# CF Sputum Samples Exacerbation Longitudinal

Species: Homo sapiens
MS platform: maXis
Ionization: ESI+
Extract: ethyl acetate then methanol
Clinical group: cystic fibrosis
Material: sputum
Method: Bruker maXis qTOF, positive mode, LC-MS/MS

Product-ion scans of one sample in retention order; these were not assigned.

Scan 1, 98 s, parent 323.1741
107.0854 | 24
113.0713 | 33
120.0813 | 100
126.0495 | 29
130.1081 | 30
133.0645 | 27
146.0581 | 25
155.0434 | 27
166.0879 | 43
195.0764 | 25
203.9137 | 24
210.1302 | 26
218.8742 | 27
218.8948 | 24
224.8861 | 29
236.9551 | 32
240.9359 | 28
249.9086 | 28
251.9104 | 26
254.8884 | 26
272.9265 | 24
277.9171 | 35
290.9155 | 23
299.9138 | 32
300.8979 | 23
306.9211 | 26
316.9207 | 24
320.3810 | 27

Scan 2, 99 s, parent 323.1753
86.0624 | 20
113.0742 | 44
120.0827 | 100
127.0749 | 22
129.1021 | 22
141.0720 | 22
154.9468 | 24
162.9427 | 24
171.1189 | 20
201.1042 | 22
212.9205 | 21
220.8780 | 21
231.0248 | 22
231.9271 | 20
239.9175 | 30
240.9112 | 23
242.9076 | 21
243.1063 | 39
260.9130 | 42
269.9199 | 29
272.8838 | 25
276.9094 | 20
279.9081 | 26
289.9150 | 20
292.9319 | 22
295.9166 | 20
304.0861 | 20
316.9136 | 25

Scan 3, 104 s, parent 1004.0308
207.0632 | 29
463.3302 | 12
473.3135 | 9
727.6732 | 18
745.7528 | 14
830.5532 | 34
836.5519 | 29
836.6901 | 5
932.9912 | 19
934.4081 | 15
942.1747 | 8
943.9962 | 100
944.9973 | 55
946.0073 | 17
947.2947 | 7
947.5336 | 19
947.6562 | 15
948.8635 | 11
949.3785 | 14
950.0839 | 6
950.5072 | 16
953.8357 | 12
958.1246 | 10
977.2545 | 10

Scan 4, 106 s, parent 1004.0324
135.0092 | 9
203.0478 | 12
672.4617 | 3
741.7689 | 8
771.1285 | 10
814.8212 | 9
831.2818 | 17
842.2314 | 10
868.5929 | 9
878.9290 | 10
922.0207 | 7
927.8737 | 7
929.3110 | 5
929.7175 | 5
943.9987 | 100
944.5342 | 4
944.7323 | 6
945.0061 | 23
945.1154 | 5
946.0884 | 5
947.5826 | 7
948.1464 | 3
949.0842 | 5
968.2046 | 6
974.4506 | 4
985.0344 | 9

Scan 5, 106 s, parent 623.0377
203.0733 | 23
242.1112 | 19
272.9364 | 24
292.9371 | 29
311.9132 | 19
352.8695 | 21
363.8401 | 29
414.2158 | 23
414.8398 | 22
440.7867 | 24
445.3655 | 19
449.8371 | 26
455.9997 | 41
476.0104 | 21
477.9974 | 26
484.8175 | 21
485.2646 | 22
510.8142 | 22
517.3164 | 24
521.8074 | 19
526.7883 | 21
528.7955 | 21
538.3898 | 21
539.7344 | 21
540.0099 | 49
558.0206 | 28
568.2739 | 24
623.0348 | 100

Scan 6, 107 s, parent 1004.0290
789.6866 | 12
801.7003 | 16
824.7361 | 11
843.7454 | 14
852.6366 | 6
861.2649 | 18
873.6974 | 11
876.4763 | 15
878.6163 | 11
891.8029 | 14
944.0014 | 100
944.6627 | 2
944.9945 | 58
945.0848 | 12
946.0333 | 5
946.8109 | 2
947.1722 | 9
948.3854 | 4
980.2120 | 10

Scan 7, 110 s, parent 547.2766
101.0735 | 46
128.1090 | 36
135.0115 | 36
166.9487 | 35
173.1284 | 100
198.9734 | 40
201.1201 | 37
202.1243 | 45
240.1056 | 55
258.1108 | 41
310.1091 | 37
317.8639 | 34
329.1523 | 59
330.1891 | 35
331.2040 | 35
345.1510 | 39
355.2325 | 34
367.1312 | 40
395.4803 | 41
399.2094 | 43
413.2159 | 37
414.2603 | 43
428.8640 | 36
438.9335 | 38
460.2253 | 35
469.8128 | 37
508.8100 | 35
545.0833 | 36

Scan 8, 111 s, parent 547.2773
101.0760 | 39
129.0727 | 30
155.0856 | 29
158.9635 | 40
173.1309 | 100
201.1224 | 25
202.1272 | 38
213.0909 | 35
230.1316 | 31
241.0865 | 68
258.1119 | 39
289.0752 | 27
304.1902 | 25
312.1382 | 56
330.1442 | 33
330.1942 | 25
357.1631 | 29
385.2999 | 27
385.3312 | 27
389.8606 | 33
405.8737 | 26
413.1948 | 30
414.8155 | 34
429.2515 | 28
432.1717 | 25
444.8239 | 30
470.8574 | 27
479.7999 | 30

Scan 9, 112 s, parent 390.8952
140.0762 | 43
149.0258 | 100
180.0983 | 45
198.1152 | 42
204.0672 | 57
211.9112 | 45
216.0772 | 50
218.0799 | 56
232.9557 | 42
247.0569 | 44
254.9075 | 54
263.8821 | 42
270.9213 | 45
274.9045 | 77
292.8979 | 48
299.9081 | 61
302.8726 | 43
311.8737 | 44
314.9150 | 60
328.8972 | 45
332.8758 | 50
334.8631 | 61
339.1909 | 45
343.9689 | 47
354.8779 | 64
357.1067 | 72
358.3715 | 54
380.8885 | 46

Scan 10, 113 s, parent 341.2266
110.0716 | 100
197.1081 | 33
202.9485 | 30
223.0871 | 30
227.1361 | 33
228.2111 | 30
229.1598 | 47
231.0672 | 38
234.9048 | 50
244.9219 | 44
251.9104 | 35
252.9096 | 37
260.9286 | 29
260.9327 | 33
262.1875 | 31
263.9209 | 33
271.8623 | 32
274.9016 | 30
276.9425 | 29
290.8850 | 33
292.0742 | 30
294.9196 | 46
298.8888 | 32
299.9047 | 67
314.8974 | 35
331.8853 | 60
337.8726 | 30
339.2165 | 30

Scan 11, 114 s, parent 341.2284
110.0714 | 73
111.0761 | 50
167.1254 | 43
210.1100 | 39
217.9477 | 40
219.0244 | 40
231.1602 | 41
240.9452 | 45
244.9203 | 67
249.9495 | 46
268.8941 | 41
276.1617 | 39
279.1195 | 40
281.9014 | 42
283.9096 | 44
294.9291 | 39
296.0296 | 41
296.9197 | 50
297.1400 | 42
299.9012 | 100
304.9056 | 44
309.1508 | 42
309.9129 | 43
314.8868 | 39
316.9159 | 39
320.8917 | 73
324.2111 | 43
331.2135 | 47

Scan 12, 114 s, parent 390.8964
110.0695 | 28
134.9437 | 36
149.0229 | 100
152.9565 | 27
219.0686 | 34
232.9247 | 29
244.9406 | 29
250.9574 | 28
260.9241 | 40
271.9312 | 36
272.8772 | 42
297.9024 | 27
299.9012 | 36
300.9050 | 32
309.1695 | 27
310.9286 | 32
312.9132 | 47
315.3461 | 30
316.8782 | 43
320.1530 | 34
327.8838 | 31
330.1002 | 28
330.9433 | 28
334.8941 | 35
339.8840 | 33
349.1298 | 34
354.8925 | 31
370.8776 | 33

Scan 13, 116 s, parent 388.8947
129.1032 | 46
149.0225 | 67
230.9323 | 48
233.9105 | 60
260.9065 | 47
262.9293 | 46
265.8709 | 67
269.2075 | 52
270.9258 | 56
272.8936 | 57
276.8895 | 47
284.0923 | 53
285.8696 | 56
290.8955 | 52
292.9081 | 51
303.0008 | 51
311.2246 | 53
312.9244 | 70
314.8903 | 47
321.9074 | 53
326.3828 | 50
329.8869 | 100
333.3589 | 47
335.3714 | 50
343.1131 | 47
344.3935 | 48
354.8817 | 87
368.8784 | 53

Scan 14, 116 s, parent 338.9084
110.0719 | 100
204.1354 | 34
206.0621 | 34
221.9233 | 32
225.9169 | 32
226.1114 | 32
235.0991 | 33
235.1510 | 56
236.1806 | 32
242.9435 | 45
243.9200 | 33
244.9187 | 54
252.9128 | 40
258.0789 | 38
261.8589 | 36
262.9327 | 38
269.9231 | 31
280.1649 | 35
280.9112 | 36
290.8952 | 56
291.9042 | 60
292.8985 | 32
298.9015 | 33
312.8805 | 33
314.9210 | 34
320.2247 | 35
320.8755 | 36
320.8948 | 34

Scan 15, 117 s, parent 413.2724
185.1274 | 38
243.1466 | 42
244.1407 | 32
262.9131 | 34
271.7540 | 32
299.2089 | 37
307.8773 | 44
311.8850 | 42
316.8558 | 44
317.8568 | 32
320.8621 | 41
322.2325 | 33
327.8838 | 43
332.8622 | 57
334.8541 | 34
336.8783 | 64
337.9019 | 36
338.3740 | 40
341.8056 | 38
349.8702 | 35
350.8811 | 100
353.9358 | 38
357.8857 | 38
361.3805 | 35
362.0791 | 46
367.3459 | 37
368.8847 | 50
368.9142 | 36

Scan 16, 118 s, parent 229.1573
97.0786 | 46
110.0731 | 54
118.9421 | 53
118.9682 | 47
134.9421 | 54
138.0181 | 47
138.9878 | 46
140.9604 | 80
145.9450 | 58
151.9686 | 50
153.9574 | 46
156.0711 | 60
157.9114 | 46
160.9091 | 50
169.9416 | 61
170.9627 | 89
173.9342 | 61
178.9490 | 48
190.8962 | 49
192.9447 | 50
194.9122 | 50
196.9186 | 57
197.9304 | 47
198.1489 | 57
200.9477 | 100
202.9400 | 46
203.0733 | 52
213.9323 | 53

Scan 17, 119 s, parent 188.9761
92.9506 | 45
109.0633 | 46
115.0609 | 57
115.1100 | 37
116.9321 | 51
116.9536 | 42
117.9285 | 31
119.9383 | 60
121.9805 | 51
128.9619 | 31
131.0678 | 43
131.0861 | 51
132.9038 | 31
133.0094 | 55
134.1019 | 74
134.9433 | 57
140.9616 | 100
148.0176 | 50
151.0157 | 36
152.9556 | 48
155.9691 | 62
174.9884 | 35
176.9870 | 53
178.9783 | 22

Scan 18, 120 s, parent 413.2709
157.1345 | 45
165.0811 | 47
179.1194 | 47
214.1391 | 50
248.9425 | 52
274.9061 | 48
291.8940 | 51
297.8815 | 53
302.9038 | 53
310.9212 | 66
319.9893 | 54
320.8622 | 54
320.9002 | 48
321.3987 | 50
322.3825 | 47
328.3885 | 48
330.9360 | 47
333.8620 | 85
334.8597 | 53
352.8719 | 100
353.2061 | 49
353.8984 | 63
360.8851 | 50
361.2822 | 47
368.8853 | 97
370.8866 | 61
372.8907 | 80
407.2581 | 51

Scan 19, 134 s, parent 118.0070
89.4573 | 90
97.9950 | 100
106.9639 | 85

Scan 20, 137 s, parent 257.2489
133.9781 | 52
139.0863 | 24
144.0518 | 21
155.9443 | 23
157.9139 | 29
162.0623 | 25
164.0741 | 27
167.9961 | 23
173.1398 | 22
181.9218 | 23
183.9114 | 22
189.9788 | 23
191.9453 | 21
196.9852 | 22
199.9128 | 28
200.9263 | 48
201.9291 | 25
212.9239 | 25
214.9210 | 23
215.9280 | 42
216.9298 | 46
218.9455 | 63
221.1236 | 23
221.9322 | 26
230.9355 | 39
234.9452 | 23
236.9490 | 100
248.9499 | 27

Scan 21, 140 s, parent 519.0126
107.9707 | 49
129.1021 | 61
266.1176 | 68
270.1488 | 49
363.8173 | 50
378.8927 | 54
389.8645 | 49
390.8397 | 59
395.4875 | 52
404.4836 | 59
412.8478 | 52
417.8425 | 51
417.8692 | 54
418.2924 | 52
425.8442 | 89
428.8434 | 49
429.8372 | 73
440.4442 | 61
440.8243 | 66
442.4872 | 75
443.4733 | 54
443.8548 | 51
456.8416 | 65
457.3394 | 55
464.8480 | 56
465.7881 | 51
466.8454 | 62
498.4995 | 100

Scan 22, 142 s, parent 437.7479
123.1173 | 37
127.0881 | 100
155.0849 | 88
167.1177 | 39
244.1300 | 36
252.1342 | 55
265.1088 | 34
271.1015 | 56
284.1896 | 35
293.0887 | 37
295.8515 | 38
303.9056 | 34
312.1804 | 37
312.6869 | 39
313.9199 | 35
316.1559 | 43
329.8978 | 40
330.8512 | 33
333.1518 | 37
350.8648 | 35
356.2009 | 39
357.2459 | 35
358.3640 | 35
360.9342 | 37
361.9028 | 36
370.8471 | 43
399.0385 | 36
405.8697 | 36

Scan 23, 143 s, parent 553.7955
321.9039 | 38
331.8998 | 37
341.1825 | 100
348.8583 | 35
375.2060 | 44
380.8710 | 41
383.6972 | 39
388.8906 | 29
392.3993 | 29
402.9321 | 35
420.8566 | 55
425.2981 | 30
437.4296 | 29
439.2338 | 29
439.8012 | 41
454.3480 | 40
454.5305 | 33
466.8497 | 34
470.2875 | 31
487.3229 | 36
489.3108 | 36
498.5150 | 29
505.1758 | 29
507.1280 | 29
511.1471 | 40
528.5026 | 36
545.2738 | 31
546.2037 | 39

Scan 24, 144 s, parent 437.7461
102.0528 | 49
127.0615 | 53
127.0857 | 90
128.0910 | 48
155.0838 | 66
155.1575 | 50
244.1263 | 78
254.9107 | 100
256.9707 | 63
277.1678 | 58
284.8140 | 46
323.8799 | 57
324.8565 | 59
329.3847 | 51
329.8363 | 53
336.8834 | 62
339.4108 | 60
350.8788 | 55
354.3141 | 52
358.3904 | 52
366.7119 | 71
372.8425 | 49
378.8578 | 55
387.1852 | 47
409.9294 | 65
418.8299 | 47
430.0972 | 50
433.8696 | 53

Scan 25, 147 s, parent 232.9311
94.0668 | 33
97.9905 | 34
105.0317 | 34
124.9770 | 36
136.0332 | 38
140.9174 | 43
143.9849 | 37
144.9921 | 34
146.9614 | 37
147.0435 | 33
156.9375 | 69
156.9575 | 44
158.9288 | 35
165.9414 | 44
166.9633 | 33
167.0148 | 33
172.9671 | 42
174.9436 | 41
178.9270 | 34
180.9299 | 37
183.0886 | 44
194.9097 | 57
198.9259 | 100
200.9433 | 34
205.0805 | 37
212.9251 | 65
217.9418 | 37
220.9401 | 33

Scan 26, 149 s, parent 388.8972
128.0708 | 61
131.0792 | 61
150.0244 | 56
163.0341 | 57
167.0302 | 60
176.0879 | 55
228.0518 | 59
231.9574 | 56
247.8740 | 55
248.0715 | 75
252.9444 | 77
253.9139 | 62
260.9194 | 74
269.9231 | 62
273.8413 | 56
274.0884 | 60
282.8927 | 95
290.8899 | 64
299.9254 | 72
303.8813 | 62
307.1682 | 56
310.9113 | 58
311.3791 | 57
311.8675 | 68
329.8954 | 100
342.2105 | 60
352.8651 | 58
368.8683 | 75

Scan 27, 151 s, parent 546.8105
93.0139 | 34
146.0797 | 36
227.1020 | 53
228.1100 | 38
260.1677 | 35
330.1292 | 35
347.1660 | 55
355.0262 | 35
370.3529 | 35
399.2890 | 40
406.9088 | 36
411.8900 | 43
412.2738 | 35
422.8759 | 37
427.9825 | 38
428.8475 | 41
430.2293 | 33
431.2371 | 40
433.7662 | 66
434.2608 | 58
436.2025 | 42
451.2058 | 34
472.7118 | 39
475.8151 | 34
504.2324 | 34
522.3304 | 36
538.8055 | 40
546.8130 | 100

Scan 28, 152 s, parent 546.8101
199.1053 | 74
227.1026 | 37
243.1590 | 29
258.1045 | 28
287.1396 | 28
371.8941 | 34
372.9234 | 27
380.1722 | 28
383.2050 | 28
385.6946 | 31
394.3848 | 36
394.7169 | 32
405.1002 | 31
416.0770 | 33
419.0376 | 33
433.7638 | 100
434.2511 | 30
434.7738 | 27
453.6992 | 33
463.7458 | 34
468.5713 | 31
481.0824 | 32
484.3050 | 28
487.9778 | 32
488.6726 | 29
498.5016 | 49
520.1948 | 30
528.8321 | 27

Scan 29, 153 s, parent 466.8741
120.0800 | 32
136.0773 | 34
147.0797 | 57
179.0981 | 33
214.1303 | 34
224.1346 | 33
259.0838 | 34
303.8917 | 38
330.9034 | 35
338.0922 | 36
339.9097 | 33
351.7750 | 41
370.2725 | 34
370.8808 | 48
384.4098 | 49
388.8930 | 100
389.2203 | 37
400.8335 | 41
405.6896 | 36
413.1714 | 41
415.8822 | 35
425.1299 | 34
425.9099 | 36
431.0222 | 36
441.7106 | 33
449.1653 | 39
450.1678 | 44
464.7407 | 37

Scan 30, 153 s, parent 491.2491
129.1039 | 100
213.1412 | 35
226.1220 | 33
234.0993 | 33
240.1272 | 34
244.1266 | 60
249.1367 | 65
318.2259 | 32
327.0410 | 33
354.1755 | 34
359.1587 | 38
361.1989 | 39
382.9012 | 36
387.3536 | 34
391.7609 | 36
394.1793 | 46
406.8566 | 33
412.1907 | 48
419.0132 | 36
420.3301 | 35
431.7043 | 55
441.1978 | 33
450.1622 | 33
451.0916 | 35
464.2174 | 38
466.5272 | 39
480.2141 | 39
489.3108 | 39

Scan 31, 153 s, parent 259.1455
124.9770 | 67
129.1037 | 45
130.0666 | 26
130.0874 | 32
132.0815 | 65
133.9796 | 40
143.0670 | 35
146.9619 | 34
147.1129 | 72
157.1012 | 38
159.0930 | 85
160.0971 | 31
170.0602 | 100
183.0806 | 32
200.9266 | 36
201.9291 | 27
212.9181 | 35
216.9264 | 34
218.9353 | 76
226.1605 | 26
229.9378 | 29
230.9301 | 32
235.9393 | 29
236.9495 | 87
240.1470 | 31
248.9405 | 30
254.9599 | 34
257.1015 | 28

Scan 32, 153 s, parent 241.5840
85.0205 | 54
97.9916 | 46
110.0716 | 48
113.0777 | 63
127.0256 | 61
129.1029 | 81
130.9653 | 47
141.0484 | 58
143.1170 | 46
143.9984 | 50
148.0394 | 57
157.0397 | 49
158.0089 | 52
167.0688 | 45
168.0709 | 51
176.8943 | 49
177.0798 | 100
178.9410 | 47
184.9433 | 51
188.9625 | 46
201.9659 | 52
203.0733 | 50
207.8515 | 48
211.0438 | 50
214.1128 | 51
225.8990 | 49
227.0371 | 46
238.9167 | 51

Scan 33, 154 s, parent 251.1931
85.0425 | 31
97.9925 | 37
99.9865 | 50
121.9651 | 31
129.1029 | 100
130.0854 | 38
142.0760 | 37
155.9741 | 38
163.9655 | 39
164.9251 | 40
164.9814 | 34
167.9600 | 31
173.9815 | 34
175.9268 | 33
182.9459 | 37
188.9707 | 63
191.9491 | 38
194.9291 | 32
200.9454 | 36
205.9332 | 34
212.9480 | 40
213.9236 | 31
214.9144 | 48
216.9360 | 45
222.9448 | 35
231.9241 | 38
234.9446 | 88
239.9359 | 33

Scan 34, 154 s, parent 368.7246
107.0545 | 13
113.0713 | 14
129.1031 | 100
131.0855 | 14
147.1134 | 24
184.9475 | 14
195.1125 | 13
199.1100 | 27
210.1014 | 12
226.1549 | 46
227.1070 | 22
227.1623 | 19
244.1687 | 26
256.1641 | 12
269.1663 | 16
280.1711 | 15
281.2148 | 15
288.8891 | 14
299.8989 | 17
300.9395 | 12
306.8444 | 12
306.9037 | 14
308.8347 | 16
313.1199 | 13
323.2112 | 13
325.8667 | 18
332.8739 | 12
340.2383 | 23

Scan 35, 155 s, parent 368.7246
110.0708 | 32
114.0554 | 21
120.0834 | 23
126.0852 | 27
129.1031 | 98
131.0808 | 25
141.1004 | 21
143.0122 | 21
147.0809 | 22
147.1145 | 33
167.0894 | 20
180.1143 | 21
194.9458 | 20
226.1565 | 100
227.1027 | 27
232.9326 | 22
237.1634 | 24
244.1687 | 50
248.1248 | 23
250.1572 | 22
277.1280 | 21
299.9116 | 30
320.9262 | 22
323.2137 | 23
324.2152 | 22
338.1544 | 23
353.2285 | 23
361.1687 | 22

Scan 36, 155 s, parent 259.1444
101.0640 | 32
110.0758 | 43
124.9742 | 33
127.0906 | 26
129.1002 | 28
130.0639 | 27
130.0869 | 47
132.0824 | 60
142.9837 | 33
143.9952 | 33
147.1133 | 44
157.1009 | 50
159.0931 | 80
174.9725 | 29
183.0563 | 31
186.9698 | 28
191.9204 | 31
194.9115 | 29
196.9193 | 28
197.1863 | 31
200.0782 | 29
200.9228 | 65
216.9308 | 55
225.9289 | 28
236.9506 | 100
249.1478 | 27
254.1581 | 29
254.9597 | 62

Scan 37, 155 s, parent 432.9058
101.0700 | 39
129.0682 | 40
129.1036 | 66
157.1370 | 39
173.0901 | 81
204.0991 | 43
231.0974 | 92
233.1491 | 80
234.1496 | 100
265.1249 | 50
272.0690 | 71
282.0732 | 39
294.9052 | 40
312.9110 | 86
321.8932 | 42
327.1166 | 54
330.9260 | 49
333.0937 | 45
338.8448 | 44
339.6859 | 39
341.7210 | 41
344.0501 | 44
350.2314 | 42
360.1369 | 51
361.8006 | 42
366.4185 | 54
403.8594 | 46
431.2206 | 55

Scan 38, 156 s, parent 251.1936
110.0716 | 38
129.1023 | 81
130.1104 | 31
140.0362 | 33
147.1183 | 29
162.9237 | 30
164.9236 | 28
167.1562 | 32
167.9471 | 28
175.0647 | 28
175.9295 | 28
182.9366 | 30
193.9179 | 27
196.0394 | 27
197.9332 | 28
198.9211 | 100
198.9453 | 30
200.9462 | 27
211.0255 | 35
212.9839 | 28
217.0994 | 34
221.9329 | 28
227.9436 | 32
228.1810 | 27
234.9491 | 65
234.9530 | 42
239.9360 | 29
248.9499 | 27

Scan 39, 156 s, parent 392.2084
110.0716 | 27
133.0613 | 46
149.0217 | 31
194.1201 | 22
197.9500 | 28
213.1297 | 22
215.1411 | 51
217.0914 | 25
230.1375 | 72
267.1121 | 54
281.1225 | 30
294.9091 | 33
304.1138 | 27
307.1666 | 100
308.1716 | 66
311.1673 | 30
336.8637 | 24
337.1733 | 42
338.1446 | 62
345.3692 | 22
348.6651 | 35
354.1737 | 30
354.6794 | 30
355.1921 | 48
356.1920 | 36
361.1876 | 22
373.2001 | 32
374.2007 | 21

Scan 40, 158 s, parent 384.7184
110.0719 | 62
129.1009 | 87
136.0766 | 34
155.0824 | 65
156.0780 | 40
173.0932 | 91
182.0802 | 44
183.0764 | 41
183.1486 | 44
226.1184 | 37
231.0684 | 32
234.1267 | 33
240.1045 | 30
244.1682 | 93
257.7593 | 29
279.1560 | 30
280.0945 | 47
285.1764 | 31
297.1591 | 45
312.1592 | 32
312.9052 | 31
313.1581 | 37
319.1366 | 30
325.1896 | 100
328.8719 | 32
358.2100 | 51
366.1747 | 30
382.1888 | 30

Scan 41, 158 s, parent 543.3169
129.1030 | 35
130.1074 | 10
145.1031 | 13
147.1138 | 42
156.1034 | 11
197.1323 | 11
213.1297 | 10
225.1241 | 15
226.1503 | 13
231.1447 | 10
248.1622 | 28
292.9047 | 10
296.1625 | 18
302.1872 | 15
311.1404 | 10
319.1978 | 16
363.8477 | 11
369.2141 | 14
394.1706 | 14
395.4843 | 14
397.2093 | 14
398.2120 | 15
400.0887 | 10
437.9375 | 10
451.4933 | 12
491.2277 | 11
525.3026 | 13
543.3171 | 100

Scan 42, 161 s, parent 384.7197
102.0556 | 44
110.0737 | 42
115.0892 | 53
129.1037 | 48
141.0663 | 41
147.1154 | 48
155.0818 | 100
173.0948 | 73
173.1346 | 34
183.0798 | 57
195.0781 | 37
211.1460 | 39
215.1059 | 34
243.1901 | 34
244.1676 | 80
260.2049 | 33
260.9194 | 33
279.0696 | 34
297.1435 | 34
313.1904 | 41
316.8985 | 48
325.1881 | 48
328.8792 | 33
341.1848 | 35
348.1227 | 51
356.7119 | 38
376.0777 | 35
376.2785 | 44

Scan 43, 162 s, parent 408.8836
102.0521 | 35
110.0760 | 60
120.0844 | 33
127.0865 | 61
136.0750 | 30
155.0844 | 100
156.0872 | 29
167.0922 | 43
173.0953 | 49
181.0584 | 29
199.0707 | 30
200.0753 | 31
213.1242 | 53
217.0841 | 58
226.1201 | 81
231.1102 | 36
252.1379 | 51
296.1563 | 32
315.1340 | 40
316.0781 | 31
323.1911 | 42
332.0992 | 29
335.0179 | 29
335.8818 | 36
352.8719 | 38
370.8861 | 34
372.1897 | 30
388.8981 | 42

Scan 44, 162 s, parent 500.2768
129.1034 | 82
130.1048 | 22
139.0858 | 16
154.0513 | 11
155.0858 | 11
195.1152 | 16
197.1306 | 16
222.1256 | 33
223.1115 | 12
234.2059 | 12
240.1362 | 80
241.1374 | 12
243.1374 | 40
244.1333 | 16
273.1600 | 12
286.1399 | 20
323.1769 | 12
341.1809 | 13
351.1730 | 28
369.1813 | 100
370.1851 | 17
371.1768 | 12
372.1206 | 12
401.8821 | 12
404.3955 | 11
409.0594 | 12
457.1884 | 13
482.2570 | 11

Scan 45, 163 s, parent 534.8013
127.0858 | 47
155.0830 | 99
156.0835 | 19
220.1273 | 21
252.1375 | 53
312.1821 | 21
316.1234 | 26
341.6989 | 22
349.1880 | 24
361.7060 | 20
371.3762 | 20
377.7508 | 28
394.4599 | 20
402.2971 | 20
420.9056 | 20
432.9208 | 19
439.3631 | 23
442.8323 | 19
450.1664 | 19
453.2611 | 23
457.7645 | 100
458.2584 | 21
458.3553 | 21
458.7591 | 31
461.2406 | 20
464.6506 | 20
471.7949 | 21
475.2075 | 19

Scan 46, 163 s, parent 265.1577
98.0240 | 24
112.0957 | 23
117.0828 | 23
119.0485 | 22
120.0809 | 100
121.0868 | 42
123.0422 | 22
123.0687 | 28
130.0672 | 29
134.9429 | 25
136.0773 | 54
152.9516 | 24
158.0139 | 22
161.0858 | 24
162.0395 | 26
170.0557 | 23
172.0130 | 22
180.1117 | 23
195.0042 | 25
218.8948 | 24
232.9319 | 23
235.0412 | 24
236.9624 | 33
237.0255 | 23
240.9112 | 24
253.0995 | 27
254.9646 | 23
260.9098 | 27

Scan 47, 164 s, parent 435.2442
127.0924 | 10
129.1026 | 14
140.0715 | 28
147.1139 | 10
168.0664 | 22
185.0933 | 16
201.0895 | 15
203.1040 | 100
204.1080 | 18
211.1448 | 16
215.1055 | 9
226.1572 | 9
231.1005 | 67
232.1045 | 17
244.1694 | 32
245.1262 | 9
245.1705 | 9
256.1343 | 10
266.1146 | 13
285.1827 | 36
313.1849 | 16
317.1298 | 9
325.1896 | 24
326.1993 | 13
358.2141 | 28
359.2312 | 11
360.0764 | 10
396.2264 | 31

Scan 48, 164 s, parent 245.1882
97.9906 | 66
98.0595 | 41
102.0548 | 35
103.0535 | 31
120.0822 | 35
121.0853 | 32
123.0864 | 35
124.0066 | 35
129.1029 | 100
130.0870 | 36
131.0496 | 34
136.0471 | 32
145.0472 | 38
155.0410 | 38
170.0583 | 37
175.0226 | 35
175.0910 | 35
179.9141 | 32
191.9403 | 38
196.0366 | 32
198.9343 | 33
211.9546 | 32
216.9704 | 35
225.0592 | 34
230.0880 | 39
230.9341 | 36
231.0369 | 37
239.9330 | 41

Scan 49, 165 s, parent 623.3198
110.0758 | 19
127.0884 | 27
147.0830 | 22
155.0834 | 32
158.0890 | 18
204.0842 | 17
244.1319 | 100
245.1355 | 47
252.1367 | 19
255.1077 | 17
278.1295 | 20
285.1298 | 17
331.1660 | 48
398.1921 | 17
515.3267 | 19
517.3029 | 18
525.5648 | 19
527.7891 | 17
536.7886 | 17
547.2274 | 21
563.1238 | 17
565.1280 | 19
580.8150 | 22
606.2737 | 17
611.7302 | 19
612.2127 | 18
615.2597 | 18
615.7732 | 19

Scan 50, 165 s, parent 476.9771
110.0771 | 34
127.0871 | 100
132.1043 | 53
155.0831 | 71
169.1020 | 35
195.1149 | 33
199.0688 | 44
226.1339 | 36
229.1576 | 50
280.1245 | 34
303.1532 | 47
319.1710 | 38
340.7100 | 34
346.6693 | 35
349.2017 | 34
362.9789 | 39
363.1798 | 56
372.0477 | 34
384.1367 | 35
387.4633 | 37
412.7386 | 35
415.6996 | 34
416.1623 | 40
416.8406 | 40
417.0722 | 35
418.0971 | 40
435.1992 | 34
450.0735 | 34

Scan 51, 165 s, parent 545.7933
115.0886 | 60
127.0928 | 67
129.1066 | 74
130.0491 | 60
131.1157 | 46
155.0804 | 73
231.0974 | 61
244.1345 | 100
246.1318 | 52
279.1494 | 45
344.1276 | 46
369.1436 | 49
370.1423 | 46
388.6669 | 49
393.7566 | 57
397.1325 | 51
403.7994 | 56
412.1324 | 59
416.1907 | 46
425.9633 | 48
427.1800 | 46
459.5059 | 48
459.7473 | 58
467.6972 | 52
499.8801 | 61
500.4988 | 48
509.2455 | 48
527.7754 | 46
